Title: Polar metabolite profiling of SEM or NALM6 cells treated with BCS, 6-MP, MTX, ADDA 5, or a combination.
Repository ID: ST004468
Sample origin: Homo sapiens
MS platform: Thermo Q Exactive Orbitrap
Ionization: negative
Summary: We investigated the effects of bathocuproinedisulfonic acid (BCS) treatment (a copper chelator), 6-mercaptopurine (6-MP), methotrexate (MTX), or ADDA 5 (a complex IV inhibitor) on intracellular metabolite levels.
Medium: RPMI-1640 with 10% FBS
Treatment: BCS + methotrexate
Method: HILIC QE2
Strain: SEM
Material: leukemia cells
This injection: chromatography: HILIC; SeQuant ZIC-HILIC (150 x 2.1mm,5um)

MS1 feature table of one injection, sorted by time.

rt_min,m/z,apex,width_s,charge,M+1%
2.87,101.061,2.3e5,22,-,-
2.90,87.009,7.6e5,6,-,-
2.92,237.052,2.0e6,3,1,11
2.92,222.982,2.0e6,3,1,8
2.92,446.972,7.2e5,3,-,-
2.92,84.009,3.8e5,16,-,-
2.95,80.965,3.0e6,13,-,-
2.95,98.025,5.6e5,24,-,-
2.95,89.024,4.4e5,16,-,-
2.95,74.025,2.9e5,24,-,-
2.95,117.021,2.6e5,19,-,-
2.95,76.970,2.1e5,24,-,-
2.97,222.982,2.0e6,3,1,9
2.97,397.947,1.9e6,3,-,-
2.97,366.970,1.7e6,3,-,-
2.97,181.063,1.1e6,10,1,9
2.97,265.029,1.1e6,3,-,-
2.97,379.007,8.3e5,3,-,-
2.97,122.008,7.9e5,7,-,-
2.97,413.942,7.5e5,3,1,19
2.97,295.040,6.7e5,3,1,14
2.97,226.019,6.4e5,3,1,18
2.97,353.049,5.9e5,3,1,15
2.97,322.980,5.6e5,3,-,-
2.97,137.073,4.8e5,7,-,-
2.97,407.002,4.8e5,3,1,18
2.97,442.932,4.8e5,3,-,-
2.97,309.019,4.2e5,6,-,-
2.97,272.050,3.9e5,3,-,-
2.97,229.959,3.7e5,6,-,-
2.97,563.020,3.7e5,3,1,18
2.97,577.090,3.5e5,6,1,29
2.97,519.069,3.2e5,4,-,-
2.97,522.083,2.9e5,3,1,27
2.97,220.019,2.9e5,3,-,-
2.97,256.047,2.8e5,3,-,-
2.97,526.132,2.7e5,10,-,-
2.97,650.041,2.5e5,3,1,30
2.97,545.044,2.2e5,3,-,-
2.97,299.041,2.2e5,6,1,34
